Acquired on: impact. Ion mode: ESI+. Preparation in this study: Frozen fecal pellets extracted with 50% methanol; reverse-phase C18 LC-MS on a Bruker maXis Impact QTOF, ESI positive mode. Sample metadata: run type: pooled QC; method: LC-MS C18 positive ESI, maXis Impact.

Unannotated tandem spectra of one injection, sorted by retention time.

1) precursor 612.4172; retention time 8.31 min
>30%: m/z 612.9165	612.4146

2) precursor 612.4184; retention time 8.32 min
>30%: m/z 612.4183
<10%: m/z 611.4013

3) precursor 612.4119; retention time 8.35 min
>30%: m/z 612.4148

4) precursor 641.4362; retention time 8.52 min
>30%: m/z 641.4365
<10%: m/z 117.0965

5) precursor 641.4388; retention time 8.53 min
>30%: m/z 641.4376
<10%: m/z 117.0973

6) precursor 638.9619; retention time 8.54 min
>30%: m/z 233.1752	175.1356	117.0966

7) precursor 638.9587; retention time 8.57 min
>30%: m/z 563.3853	175.1360

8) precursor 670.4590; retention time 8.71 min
>30%: m/z 670.4568
<10%: m/z 117.0944

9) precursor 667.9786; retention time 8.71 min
>30%: m/z 233.1762	117.0960

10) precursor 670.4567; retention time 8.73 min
>30%: m/z 670.4572
<10%: m/z 348.2999	175.1376	117.0961

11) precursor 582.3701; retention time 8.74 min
>30%: m/z 582.3701
10-30%: m/z 87.0489
<10%: m/z 559.8698	559.3719	203.1361

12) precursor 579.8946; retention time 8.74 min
>30%: m/z 559.8626	559.3718	87.0476

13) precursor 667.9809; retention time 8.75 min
>30%: m/z 157.1266

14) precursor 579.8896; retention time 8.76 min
>30%: m/z 559.8619	559.3685	354.0778	203.1305	87.0492

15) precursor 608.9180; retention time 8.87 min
>30%: m/z 588.3885	87.0483
10-30%: m/z 354.0679

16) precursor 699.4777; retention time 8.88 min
>30%: m/z 699.4795
10-30%: m/z 117.0948

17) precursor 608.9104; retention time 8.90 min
>30%: m/z 588.3885	87.0476

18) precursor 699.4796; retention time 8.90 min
>30%: m/z 699.4788
<10%: m/z 561.7559	487.3385	233.1764	175.1383	117.0945

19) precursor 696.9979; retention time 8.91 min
>30%: m/z 520.7795	389.2547	313.2059	186.1264	175.1386	117.0971

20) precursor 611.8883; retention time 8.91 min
>30%: m/z 611.8909
10-30%: m/z 588.8893	588.3896	87.0477
<10%: m/z 261.1732

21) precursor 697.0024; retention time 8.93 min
>30%: m/z 233.1775	175.1359	117.0953

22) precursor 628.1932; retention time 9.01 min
>30%: m/z 359.0306	355.0732	299.0659	285.0123	223.0679
10-30%: m/z 371.1028	357.0688	356.0727	225.0452	224.0690

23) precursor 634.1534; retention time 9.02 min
>30%: m/z 634.1489
10-30%: m/z 631.3995	357.0719	301.0585
<10%: m/z 358.0742	224.0677

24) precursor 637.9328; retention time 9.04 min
>30%: m/z 636.1542	635.1511	203.1309	87.0484
10-30%: m/z 617.9130	617.4082	117.0947

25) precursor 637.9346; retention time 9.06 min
>30%: m/z 635.1505	617.4038	87.0482
10-30%: m/z 636.1485	617.9133	475.2866	261.1762	226.9560	117.0961	81.0361

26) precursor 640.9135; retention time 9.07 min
>30%: m/z 640.9140
10-30%: m/z 617.9067	87.0487
<10%: m/z 637.4393	618.3439	617.4062	417.2437	261.1749	88.0519

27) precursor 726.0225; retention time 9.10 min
>30%: m/z 487.3325	313.2003	233.1787	175.1382	117.0927

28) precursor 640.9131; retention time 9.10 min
>30%: m/z 640.9108
10-30%: m/z 617.4097	87.0490
<10%: m/z 617.9020	460.8149	390.8503	341.1958

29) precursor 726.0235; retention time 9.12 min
>30%: m/z 233.1789	175.1368	117.0967
10-30%: m/z 447.2931	389.2607

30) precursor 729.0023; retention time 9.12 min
>30%: m/z 728.9999
10-30%: m/z 727.4966	117.0945
<10%: m/z 429.2856	313.2009	233.1781	186.1268	176.1404	175.1372	118.1003

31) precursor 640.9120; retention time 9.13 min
>30%: m/z 640.9131	87.0492
10-30%: m/z 617.4153
<10%: m/z 617.9160	460.8167	417.2470	332.0919	261.1709	175.1373

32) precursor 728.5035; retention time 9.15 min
>30%: m/z 728.5006
<10%: m/z 563.3648	505.3267	233.1761	215.1529	186.1283	175.1379	117.0951

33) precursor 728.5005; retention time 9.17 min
>30%: m/z 728.5002
<10%: m/z 679.4615	661.4174	447.2926	331.2125	233.1781	186.1330	117.0939

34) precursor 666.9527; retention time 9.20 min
>30%: m/z 87.0476
10-30%: m/z 646.9172	646.4274	203.1308	117.0959	88.0513
<10%: m/z 533.3268	145.0921

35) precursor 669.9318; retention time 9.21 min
>30%: m/z 669.9337
10-30%: m/z 87.0485
<10%: m/z 647.4327	646.4249	475.2794	261.1769	203.1359	200.1253	145.0902

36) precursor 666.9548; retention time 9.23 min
>30%: m/z 87.0481
10-30%: m/z 646.9340	646.4272	203.1306	145.0923
<10%: m/z 533.3271	417.2421	399.2462	117.0935

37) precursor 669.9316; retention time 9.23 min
>30%: m/z 669.9309
10-30%: m/z 87.0484
<10%: m/z 646.9323	646.4196	417.2474	359.2091	341.1954	261.1759	203.1296	145.0877

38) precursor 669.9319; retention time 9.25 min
>30%: m/z 669.9348
10-30%: m/z 646.4287	87.0481
<10%: m/z 646.9363	475.2932	417.2480	261.1733	203.1301	157.1249	115.0786

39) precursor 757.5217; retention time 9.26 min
>30%: m/z 757.5192
10-30%: m/z 175.1365	117.0967
<10%: m/z 233.1769	215.1460

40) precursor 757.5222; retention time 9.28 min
>30%: m/z 757.5198
10-30%: m/z 117.0957
<10%: m/z 313.1999	244.1660	233.1764	186.1288	175.1396	115.0813	87.0487	81.0328

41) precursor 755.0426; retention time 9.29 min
>30%: m/z 291.2241	233.1829	186.1263	175.1362	117.0951
10-30%: m/z 711.9440	157.1276

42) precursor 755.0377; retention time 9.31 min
>30%: m/z 711.9487	389.2530	233.1777	175.1385	117.0963	115.0806	99.0825	81.0365
10-30%: m/z 313.2032

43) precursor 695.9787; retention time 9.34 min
>30%: m/z 203.1313	87.0482
10-30%: m/z 675.9453	399.2411	261.1774	145.0891
<10%: m/z 675.4296	569.8880	200.1236	99.0854

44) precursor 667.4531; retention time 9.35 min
>30%: m/z 87.0482

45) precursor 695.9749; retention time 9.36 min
>30%: m/z 87.0486
10-30%: m/z 261.1745	117.0962
<10%: m/z 675.9528	675.4454	646.4306	490.8014	203.1328	184.8960	145.0914

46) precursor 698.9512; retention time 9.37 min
>30%: m/z 698.9551
10-30%: m/z 87.0488
<10%: m/z 695.9778	675.9568	675.4546	417.2498	359.2081	261.1733	203.1326	200.1252

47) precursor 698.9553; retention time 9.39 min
>30%: m/z 698.9555
10-30%: m/z 87.0486
<10%: m/z 676.4619	675.9439	675.4443	649.4078	417.2544	341.1967	203.1303	117.0937

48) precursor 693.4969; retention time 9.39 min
>30%: m/z 87.0489
10-30%: m/z 691.9697	691.7225	691.4655	341.1922	261.1740	233.1787	203.1311	200.1259	117.0942

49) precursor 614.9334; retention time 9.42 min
>30%: m/z 612.3857	611.8860	611.3843	594.9051	444.7767	157.1263

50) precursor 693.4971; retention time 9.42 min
>30%: m/z 691.4522	87.0476
10-30%: m/z 582.7188	417.2535	261.1744	175.1343	145.0879	117.0968

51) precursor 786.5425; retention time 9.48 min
>30%: m/z 786.5436
10-30%: m/z 175.1367	117.0952
<10%: m/z 783.5317	783.1909	782.8630	244.1685	233.1785	186.1299	115.0777

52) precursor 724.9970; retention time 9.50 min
>30%: m/z 87.0485
10-30%: m/z 704.9695	704.4724	319.2203	261.1752	233.1783	203.1310	200.1258	145.0916	117.0948

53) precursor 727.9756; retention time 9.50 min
>30%: m/z 727.9770
10-30%: m/z 87.0486
<10%: m/z 707.4601	705.4666	704.9723	704.4692	261.1745	229.1470	203.1315	200.1280

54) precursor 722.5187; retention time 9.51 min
>30%: m/z 203.1329	87.0481
10-30%: m/z 720.9799	704.4568	261.1707	233.1766	200.1277	175.1351	145.0913	117.0943

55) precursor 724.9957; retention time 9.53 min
>30%: m/z 203.1307	87.0486
10-30%: m/z 704.9662	704.4747	591.3767	200.1232	117.0959
<10%: m/z 721.4804	175.1358	145.0889

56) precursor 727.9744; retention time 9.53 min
>30%: m/z 727.9757
10-30%: m/z 87.0484
<10%: m/z 704.9786	704.4765	591.3783	475.2899	417.2505	261.1720	203.1315	175.1374

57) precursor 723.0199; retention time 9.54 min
>30%: m/z 87.0487
10-30%: m/z 721.4869	704.4694	417.2481	261.1725	203.1319	175.1376	117.0937
<10%: m/z 720.9901	99.0848

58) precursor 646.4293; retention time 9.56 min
>30%: m/z 646.4307
<10%: m/z 157.1238	115.0803	99.0868

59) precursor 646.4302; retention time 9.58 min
>30%: m/z 646.4295
<10%: m/z 644.0906	623.9189	623.4208	429.2819	157.1264	99.0849

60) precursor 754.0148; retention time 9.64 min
>30%: m/z 87.0490
10-30%: m/z 754.0234	733.9962	733.4957	261.1746	203.1306	200.1258	175.1355	145.0898	117.0950

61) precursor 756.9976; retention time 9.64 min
>30%: m/z 756.9962
10-30%: m/z 87.0486
<10%: m/z 733.4836	261.1720	233.1775	203.1326	200.1253	117.0957	115.0760	81.0366

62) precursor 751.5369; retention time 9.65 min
>30%: m/z 87.0487
10-30%: m/z 233.1785	203.1299	117.0956	99.0866
<10%: m/z 750.0169	748.4857	733.4944	175.1365	145.0885

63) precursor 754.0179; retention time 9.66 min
>30%: m/z 87.0485
10-30%: m/z 733.9993	733.5027	261.1725	203.1320	200.1252	175.1369	145.0887	117.0960
<10%: m/z 233.1788

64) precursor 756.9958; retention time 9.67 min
>30%: m/z 756.9980
10-30%: m/z 87.0482
<10%: m/z 754.5175	733.4908	341.2035	313.2018	233.1823	203.1304	200.1261	145.0898

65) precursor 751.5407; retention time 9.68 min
>30%: m/z 203.1334	117.0941	87.0486
10-30%: m/z 475.3054	359.1996	261.1718	200.1260	175.1388	145.0884	99.0847

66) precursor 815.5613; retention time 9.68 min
>30%: m/z 815.5625
10-30%: m/z 117.0945
<10%: m/z 813.5803	447.2939	291.2176	233.1798	186.1278	175.1368	157.1046	115.0799

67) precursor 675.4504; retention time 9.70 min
>30%: m/z 675.4495
10-30%: m/z 673.7103	157.1270
<10%: m/z 673.4477	652.4496	554.3791	447.2899	429.2895	99.0857	87.0497

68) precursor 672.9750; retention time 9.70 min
>30%: m/z 670.9381	670.4320	669.9333	669.4321	175.1330	157.1271	117.0953
10-30%: m/z 525.3519	429.2862	184.8904

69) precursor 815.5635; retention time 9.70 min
>30%: m/z 815.5598
10-30%: m/z 233.1768	117.0940
<10%: m/z 429.2908	389.2528	175.1347	157.1259	118.0984	115.0809

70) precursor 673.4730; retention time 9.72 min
>30%: m/z 670.9426	670.4427	669.9352	175.1379	157.1272
10-30%: m/z 652.9543	652.4460	255.1605	233.1812	117.0915

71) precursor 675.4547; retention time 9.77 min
>30%: m/z 675.4479
10-30%: m/z 673.7134	157.1264
<10%: m/z 673.4506	652.4486	621.4156	525.3420	447.2950	409.2691	87.0480

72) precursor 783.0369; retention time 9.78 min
>30%: m/z 203.1309	87.0482
10-30%: m/z 780.0290	475.2841	341.1949	233.1753	200.1261	175.1345	117.0941	81.0363

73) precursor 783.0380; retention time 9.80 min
>30%: m/z 87.0483
10-30%: m/z 261.1716	229.1440	203.1315	200.1268	175.1360	145.0901	117.0943
<10%: m/z 780.2662	762.5166

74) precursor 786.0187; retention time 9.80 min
>30%: m/z 786.0187
10-30%: m/z 87.0489
<10%: m/z 783.5332	783.1893	782.8552	261.1704	203.1330	200.1247	175.1365	115.0764

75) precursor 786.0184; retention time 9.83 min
>30%: m/z 786.0194
10-30%: m/z 87.0484
<10%: m/z 783.5314	783.1907	782.8623	341.1986	261.1733	203.1323	200.1265	117.0944

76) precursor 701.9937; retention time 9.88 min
>30%: m/z 699.4628	698.9570	698.4548	157.1268
10-30%: m/z 699.9547	699.7334	699.2311	520.7822	226.9540	99.0859

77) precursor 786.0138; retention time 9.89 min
>30%: m/z 786.0164
10-30%: m/z 783.5303	783.1851	87.0478
<10%: m/z 783.8565	782.8500	203.1306	200.1277	99.0849	81.0361

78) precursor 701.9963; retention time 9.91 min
>30%: m/z 699.9744	699.4800	699.2286	698.9614	698.4569	226.9562	157.1266
10-30%: m/z 681.9720	117.0946	87.0489

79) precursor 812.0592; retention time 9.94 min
>30%: m/z 203.1311	87.0487
10-30%: m/z 417.2500	319.2158	261.1716	233.1804	175.1409	145.0910	117.0954	115.0754

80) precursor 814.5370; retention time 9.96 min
>30%: m/z 814.5369
10-30%: m/z 87.0484
<10%: m/z 812.5538	812.0616	261.1736	233.1788	229.1472	203.1292	200.1255	81.0354

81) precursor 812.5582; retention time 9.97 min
>30%: m/z 203.1302	87.0491
10-30%: m/z 791.5272	417.2527	233.1774	229.1432	175.1360	145.0907	117.0963	81.0360

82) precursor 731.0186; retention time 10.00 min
>30%: m/z 728.4811	727.9769	727.4720
10-30%: m/z 729.4845	728.9868	728.2427	175.1349	157.1252	117.0956	99.0861

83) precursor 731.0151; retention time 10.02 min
>30%: m/z 728.4766	727.9767	727.4763	157.1275
10-30%: m/z 728.2617	710.4769	175.1378	117.0965	99.0837	87.0494

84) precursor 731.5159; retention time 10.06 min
>30%: m/z 728.9879	728.4802	727.9776	710.9907	157.1269
10-30%: m/z 728.7511	728.2557	698.4442	175.1351	117.0961

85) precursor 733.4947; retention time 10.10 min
>30%: m/z 733.4927
10-30%: m/z 226.9551	157.1270	117.0959	99.0844
<10%: m/z 525.8561	233.1829	215.1657	175.1357	115.0777

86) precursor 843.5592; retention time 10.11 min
>30%: m/z 843.5578	87.0489
10-30%: m/z 841.9186	841.5864	203.1302
<10%: m/z 841.0968	261.1731	200.1222	157.1275	145.0891

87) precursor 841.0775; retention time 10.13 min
>30%: m/z 203.1308	87.0482
10-30%: m/z 841.0839	261.1682	233.1779	200.1242	175.1366	117.0954	99.0851	81.0351

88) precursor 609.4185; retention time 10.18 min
>30%: m/z 609.4139
10-30%: m/z 87.0494
<10%: m/z 588.3849	362.8329	255.1646	233.1774	117.0965

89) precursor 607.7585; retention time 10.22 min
>30%: m/z 605.4138	605.3806	604.4058	444.7742	402.8211	380.8306	175.1352	117.0959	87.0489

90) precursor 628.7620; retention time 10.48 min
>30%: m/z 628.7610
10-30%: m/z 226.9548	158.9690	117.0953	90.9804
<10%: m/z 625.4082	505.3273	447.2932	338.8653	175.1371

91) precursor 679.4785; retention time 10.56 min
>30%: m/z 677.4125
10-30%: m/z 677.7173	677.2172	676.9645	675.9552	583.3970	554.8764	525.3558	467.3076	447.2995

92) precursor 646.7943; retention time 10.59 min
>30%: m/z 554.3704	525.3606	467.3198	438.2917	437.2814	409.2745	186.1305	175.1376	117.0940	115.0803

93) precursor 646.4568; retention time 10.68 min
>30%: m/z 621.4129	496.3313	467.3103	447.2921	438.8005	389.2617	313.2000	233.1818	175.1370	117.0955

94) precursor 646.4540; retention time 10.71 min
>30%: m/z 525.3503	496.3344	467.3142	447.2915	438.2944	313.1992	226.9552	175.1354	117.0939	87.0487

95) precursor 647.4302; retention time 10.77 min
>30%: m/z 647.4277
10-30%: m/z 409.2672	117.0938
<10%: m/z 545.3571	496.3311	438.2882	394.2515	380.2437	175.1376	157.1249

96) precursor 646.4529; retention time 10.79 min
>30%: m/z 621.4147	583.4076	525.3482	496.3324	467.8204	447.2964	313.2010	226.9539	158.9669	87.0487

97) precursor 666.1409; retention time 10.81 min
>30%: m/z 662.9503	438.7906	380.2469	226.9572	175.1356	158.9684	117.0946	90.9817	87.0481
10-30%: m/z 663.2185

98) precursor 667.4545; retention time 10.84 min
>30%: m/z 667.4510
10-30%: m/z 226.9555	117.0949	87.0474
<10%: m/z 467.3137	447.2978	438.7904	255.1579	175.1366	158.9682

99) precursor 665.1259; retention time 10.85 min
>30%: m/z 662.9557	662.4501	467.3047	233.1796	226.9540	203.1298	175.1369	158.9655	117.0948	87.0475

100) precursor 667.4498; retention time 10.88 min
>30%: m/z 667.4501
10-30%: m/z 226.9546	87.0487
<10%: m/z 665.9470	409.2713	389.2541	233.1767	175.1366	158.9688	117.0965

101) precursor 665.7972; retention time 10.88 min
>30%: m/z 226.9548	175.1360	158.9686	117.0954	87.0491
10-30%: m/z 662.4553	651.7695	651.4333	438.2902	203.1327

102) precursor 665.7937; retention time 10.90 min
>30%: m/z 663.4616	313.1990	226.9543	203.1289	175.1352	158.9674	117.0973	87.0474	81.0371
10-30%: m/z 583.3929

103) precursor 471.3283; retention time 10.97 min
>30%: m/z 471.3310
<10%: m/z 135.0045	90.9809

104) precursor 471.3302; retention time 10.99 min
>30%: m/z 471.3314

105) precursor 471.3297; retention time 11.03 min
>30%: m/z 471.3327
<10%: m/z 336.0691	135.0048

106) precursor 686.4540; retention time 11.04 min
>30%: m/z 686.4558
10-30%: m/z 117.0941	87.0484
<10%: m/z 496.3372	467.3033	447.3024	233.1766	226.9549	216.9289	175.0371

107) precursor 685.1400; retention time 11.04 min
>30%: m/z 683.4496	670.7841	291.2197	233.1800	216.9245	117.0963	87.0484
10-30%: m/z 533.3284	389.2658	226.9572

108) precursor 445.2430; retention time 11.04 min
>30%: m/z 445.2436
10-30%: m/z 443.3345	443.3011	399.2372	175.0403
<10%: m/z 400.2408	341.1988	172.0412	158.9702

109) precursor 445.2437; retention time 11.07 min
>30%: m/z 445.2437	443.3380
10-30%: m/z 399.2387
<10%: m/z 400.2463	318.0566	176.0656	175.0383	158.9703

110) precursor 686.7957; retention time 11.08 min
>30%: m/z 686.7943
10-30%: m/z 203.1309	87.0478
<10%: m/z 684.4365	423.2751	389.2524	233.1774	226.9554	175.1363	117.0935

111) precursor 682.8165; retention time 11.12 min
>30%: m/z 681.2264	680.9703	680.7183	680.4728	671.1234	417.2468	216.9256	203.1295	117.0951	87.0494

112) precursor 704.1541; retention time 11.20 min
>30%: m/z 702.4758	226.9554	158.9671	87.0490
10-30%: m/z 701.8222	701.4786	583.3975	496.8345	371.2426	117.0951

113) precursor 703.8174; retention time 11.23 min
>30%: m/z 226.9549	87.0477
10-30%: m/z 701.4751	475.2879	362.9287	233.1745	203.1317	175.1368	158.9679	117.0957

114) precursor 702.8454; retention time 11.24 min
>30%: m/z 226.9549	87.0482
10-30%: m/z 699.4669	525.3518	467.3074	409.2615	362.9312	203.1323	158.9677	117.0938

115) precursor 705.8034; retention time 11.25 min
>30%: m/z 705.8015	226.9544
10-30%: m/z 703.2322	702.7324	702.4778	203.1318	117.0969	87.0495
<10%: m/z 702.9893	158.9672

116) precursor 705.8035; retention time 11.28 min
>30%: m/z 705.8033	226.9546	87.0486
10-30%: m/z 702.9872	702.7280	690.1300	117.0941
<10%: m/z 703.2293	203.1305	158.9716

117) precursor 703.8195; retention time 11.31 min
>30%: m/z 226.9547	203.1324	117.0954	87.0481
10-30%: m/z 409.2672	229.1476	200.1268	175.1378	158.9682	81.0355

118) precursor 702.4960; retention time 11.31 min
>30%: m/z 699.4514	698.9547	226.9539	203.1313	175.1358	158.9678	117.0949	87.0484
10-30%: m/z 702.4894	362.9285
